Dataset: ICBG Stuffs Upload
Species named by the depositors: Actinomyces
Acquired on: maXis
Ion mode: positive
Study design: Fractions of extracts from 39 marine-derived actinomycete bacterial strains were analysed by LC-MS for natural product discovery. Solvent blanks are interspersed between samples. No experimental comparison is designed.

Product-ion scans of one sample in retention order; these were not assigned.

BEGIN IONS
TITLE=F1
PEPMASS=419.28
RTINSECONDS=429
140.61 54
153.07 9
207.88 22
222.92 37
240.91 10
249.08 39
257.88 39
258.66 59
258.89 31
278.88 49
284.86 48
292.13 43
293.14 32
313.18 34
344.99 44
350.30 40
400.23 31
401.29 26
417.30 13
417.61 7
419.28 100
END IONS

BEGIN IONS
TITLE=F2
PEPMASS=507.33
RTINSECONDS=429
135.08 23
141.07 28
149.10 24
155.07 24
171.07 28
175.04 25
213.10 20
216.10 25
231.08 23
240.92 20
246.99 21
250.17 26
288.96 17
301.14 16
302.91 16
333.22 20
365.16 20
367.07 19
371.16 21
406.80 21
466.22 21
507.33 100
END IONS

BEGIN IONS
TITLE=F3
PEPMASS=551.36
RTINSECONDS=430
111.04 12
127.04 18
131.31 10
132.03 10
137.10 11
157.09 14
188.06 10
193.12 11
199.09 26
220.07 10
223.09 10
287.14 24
288.16 12
323.17 10
393.83 10
425.22 11
465.25 25
466.24 11
488.95 13
498.17 10
540.99 10
551.35 100
END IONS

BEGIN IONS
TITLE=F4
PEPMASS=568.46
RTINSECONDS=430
87.97 25
102.09 51
128.11 26
155.18 23
157.84 33
158.96 22
180.94 22
206.13 25
226.95 39
293.16 21
311.30 54
312.28 22
312.29 19
312.30 38
363.86 18
368.35 100
369.35 75
370.36 19
543.69 26
566.36 27
568.34 18
568.45 29
END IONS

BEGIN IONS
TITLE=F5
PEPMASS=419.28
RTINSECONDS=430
99.09 15
107.21 24
142.06 17
152.86 26
155.08 20
160.39 21
170.02 21
171.06 16
233.10 16
235.12 20
245.19 16
273.89 20
308.89 17
319.19 17
320.20 16
333.25 16
359.26 18
386.96 19
417.18 17
417.28 17
419.21 26
419.27 100
END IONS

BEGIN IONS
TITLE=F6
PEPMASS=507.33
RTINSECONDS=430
55.61 10
112.05 9
113.06 9
129.08 12
135.05 9
139.07 11
141.05 10
156.07 11
166.02 9
171.06 11
191.14 10
199.09 11
205.25 12
320.86 11
362.88 9
375.21 9
421.22 14
426.25 9
472.27 9
476.30 13
489.20 9
507.32 100
END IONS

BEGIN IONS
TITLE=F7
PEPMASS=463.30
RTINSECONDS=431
86.50 12
111.04 7
128.95 7
207.13 7
209.00 7
209.14 8
232.59 7
235.14 7
241.06 8
269.99 8
278.37 7
295.12 7
321.20 8
337.15 7
377.25 7
378.19 7
391.27 7
412.70 10
445.39 7
461.80 7
463.30 100
463.37 11
END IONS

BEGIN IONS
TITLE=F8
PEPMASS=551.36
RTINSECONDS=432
55.70 17
117.96 14
139.07 13
186.09 17
187.09 17
215.09 19
226.99 15
259.11 14
261.14 13
261.86 16
267.07 14
317.16 16
369.25 14
376.92 19
399.31 14
421.46 14
425.26 17
466.30 16
493.31 16
505.81 14
551.36 100
551.45 18
END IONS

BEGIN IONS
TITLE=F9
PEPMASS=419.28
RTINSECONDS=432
100.99 16
103.94 17
111.04 17
118.11 17
155.07 19
171.07 17
221.04 13
226.92 20
240.40 14
251.66 14
293.14 17
335.17 17
339.13 15
350.51 22
355.22 21
359.27 15
361.21 20
375.02 19
399.21 14
401.29 20
419.15 17
419.28 100
END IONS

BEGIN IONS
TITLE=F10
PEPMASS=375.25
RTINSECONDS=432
120.01 26
139.03 40
210.95 36
219.02 32
237.18 33
240.92 23
249.11 35
263.13 100
268.88 19
301.17 34
304.16 32
310.89 46
354.57 42
359.26 41
370.08 5
375.24 31
375.25 80
END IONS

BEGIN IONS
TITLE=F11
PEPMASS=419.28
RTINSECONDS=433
50.92 5
92.98 6
112.04 6
116.97 5
127.04 4
156.64 4
165.09 5
200.09 4
204.07 5
222.91 5
226.27 7
268.21 5
288.75 4
290.92 5
293.13 13
293.17 4
294.13 4
322.88 5
333.17 8
373.22 4
409.17 5
419.28 100
END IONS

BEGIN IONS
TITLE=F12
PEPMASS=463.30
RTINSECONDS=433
58.65 5
83.92 6
111.93 6
118.53 7
172.99 5
188.06 10
200.09 6
231.10 6
240.93 9
244.88 6
248.10 6
281.64 8
319.21 5
337.16 12
377.19 5
378.24 6
432.32 6
453.39 6
461.24 5
462.92 7
463.30 100
463.36 8
END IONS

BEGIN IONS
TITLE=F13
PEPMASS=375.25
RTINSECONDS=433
52.68 12
62.55 15
108.94 13
138.90 4
157.11 14
171.66 12
187.06 13
203.92 12
219.65 10
237.05 16
249.10 14
249.12 3
373.23 14
374.94 16
375.25 100
375.29 54
END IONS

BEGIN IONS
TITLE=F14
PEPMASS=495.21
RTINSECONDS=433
105.07 87
137.06 67
149.09 73
153.06 75
158.96 100
162.41 38
163.07 78
203.10 82
219.16 75
220.93 91
288.92 58
289.02 76
325.21 69
350.19 35
363.00 53
365.14 56
410.17 38
423.83 58
427.30 60
433.26 69
490.46 56
493.28 56
END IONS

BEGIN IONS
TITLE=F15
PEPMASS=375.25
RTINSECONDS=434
111.86 8
143.42 12
149.02 10
149.10 12
155.07 14
157.06 15
169.04 9
173.59 14
235.13 11
237.26 8
239.10 12
240.92 10
248.09 9
249.11 12
263.12 8
292.15 10
294.65 10
306.79 9
331.22 10
370.87 8
375.25 100
375.31 10
END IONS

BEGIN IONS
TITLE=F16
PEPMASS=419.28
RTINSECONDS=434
142.05 5
142.08 5
155.07 7
171.07 5
190.11 5
222.90 5
242.73 4
246.12 5
263.16 6
286.70 4
292.13 5
292.90 6
293.13 16
293.17 4
318.85 4
361.20 5
372.88 7
375.44 6
403.32 6
419.27 100
419.32 5
419.36 6
END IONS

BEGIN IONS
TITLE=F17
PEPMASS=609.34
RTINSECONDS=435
136.01 20
173.08 13
189.16 14
199.56 12
253.17 14
265.12 18
282.10 18
292.90 18
331.22 12
337.24 14
341.20 15
360.89 13
375.24 14
389.19 15
416.83 16
478.78 12
487.28 12
507.37 12
515.14 12
525.30 12
607.39 14
609.34 100
END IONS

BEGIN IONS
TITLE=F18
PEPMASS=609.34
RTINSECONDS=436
127.04 17
133.10 18
135.00 18
181.11 20
202.86 19
226.95 17
239.08 20
239.14 18
254.63 17
265.95 18
282.84 20
292.90 38
303.23 19
307.13 19
307.23 17
318.59 22
331.22 32
464.82 19
582.36 17
607.34 17
607.38 24
609.34 100
END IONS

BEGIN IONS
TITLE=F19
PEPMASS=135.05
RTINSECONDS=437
120.09 64
121.09 100
END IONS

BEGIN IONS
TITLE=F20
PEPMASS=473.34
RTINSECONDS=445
56.42 18
135.00 18
135.81 13
149.13 22
215.08 16
235.14 14
249.19 13
267.04 16
271.17 16
273.12 14
297.24 12
310.90 18
333.14 14
334.14 20
358.98 16
361.26 14
409.30 15
426.26 16
471.30 13
473.20 15
473.34 100
473.46 15
END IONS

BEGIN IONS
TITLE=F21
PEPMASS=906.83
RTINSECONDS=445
99.79 36
185.05 46
197.11 40
218.54 45
226.95 100
291.11 34
325.14 30
344.14 31
357.14 34
362.93 31
371.16 41
430.90 33
439.19 31
443.83 31
498.98 30
527.48 36
536.83 66
553.73 35
563.37 34
635.21 44
669.71 36
752.45 34
END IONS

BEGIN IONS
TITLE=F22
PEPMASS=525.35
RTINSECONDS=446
49.87 26
165.09 25
184.89 34
221.11 24
248.13 34
251.12 24
275.16 29
295.18 37
322.86 30
323.15 21
329.26 29
357.16 25
357.90 29
383.19 33
451.23 24
467.81 32
488.33 50
490.31 28
522.37 24
523.31 23
525.35 100
525.51 24
END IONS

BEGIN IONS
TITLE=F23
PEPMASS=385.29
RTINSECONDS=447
71.35 15
98.66 18
253.10 15
271.04 14
296.31 12
315.12 14
324.33 14
325.32 13
327.17 13
382.37 4
383.35 11
385.23 13
385.29 100
END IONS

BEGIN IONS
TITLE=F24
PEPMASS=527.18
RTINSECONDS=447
123.04 58
130.92 89
140.16 64
201.02 51
222.12 93
237.11 80
241.13 60
252.88 91
256.05 67
267.11 85
291.15 84
305.25 98
345.24 67
347.20 93
382.91 91
434.82 58
444.15 55
490.39 73
513.40 98
525.35 100
526.87 67
527.46 93
END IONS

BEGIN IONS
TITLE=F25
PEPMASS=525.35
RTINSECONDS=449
198.12 33
217.87 12
253.88 15
261.79 19
276.88 23
277.19 22
293.17 12
339.21 11
349.25 23
353.14 25
430.98 11
437.17 17
442.89 30
488.34 21
525.14 39
525.25 25
525.34 100
END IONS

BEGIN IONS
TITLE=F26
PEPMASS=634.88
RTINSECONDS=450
46.54 37
46.80 25
90.97 28
158.96 76
184.63 23
215.58 31
226.95 100
228.95 23
249.10 27
299.02 25
313.23 38
336.22 26
361.28 32
409.16 26
500.81 25
505.31 21
531.39 25
572.49 23
598.88 27
599.40 26
615.60 22
622.73 29
END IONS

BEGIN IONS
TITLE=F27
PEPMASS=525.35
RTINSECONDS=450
115.99 15
123.05 15
137.04 19
213.12 16
221.99 22
222.90 20
238.91 16
242.92 14
322.86 19
323.86 20
345.82 14
360.86 13
374.84 13
389.26 17
423.27 19
454.39 15
464.28 15
482.39 15
483.31 18
525.27 14
525.35 100
525.48 26
END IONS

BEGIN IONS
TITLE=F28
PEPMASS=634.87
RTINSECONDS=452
114.87 25
129.09 32
158.97 56
218.03 27
218.12 21
226.95 100
227.96 21
263.11 34
265.17 24
295.89 27
309.98 34
320.85 29
350.23 25
364.86 25
373.16 29
382.86 28
408.28 29
433.32 28
582.84 25
583.27 31
598.40 29
598.91 28
END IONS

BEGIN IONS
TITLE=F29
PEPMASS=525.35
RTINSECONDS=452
76.10 26
140.96 26
151.14 38
179.07 29
183.09 28
211.10 27
214.17 24
285.18 22
313.16 36
319.04 19
359.16 22
382.78 31
390.50 22
405.21 29
417.22 30
458.37 22
464.24 19
503.31 23
525.25 21
525.30 51
525.34 100
525.63 27
END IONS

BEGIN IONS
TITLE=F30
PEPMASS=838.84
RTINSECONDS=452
90.98 18
163.07 18
205.02 20
226.95 100
244.92 14
293.11 15
295.14 20
334.82 18
334.86 16
357.62 15
362.92 16
377.19 18
397.22 20
409.24 20
430.91 24
468.78 18
480.82 15
489.25 16
634.86 15
763.66 15
778.85 18
808.53 17
END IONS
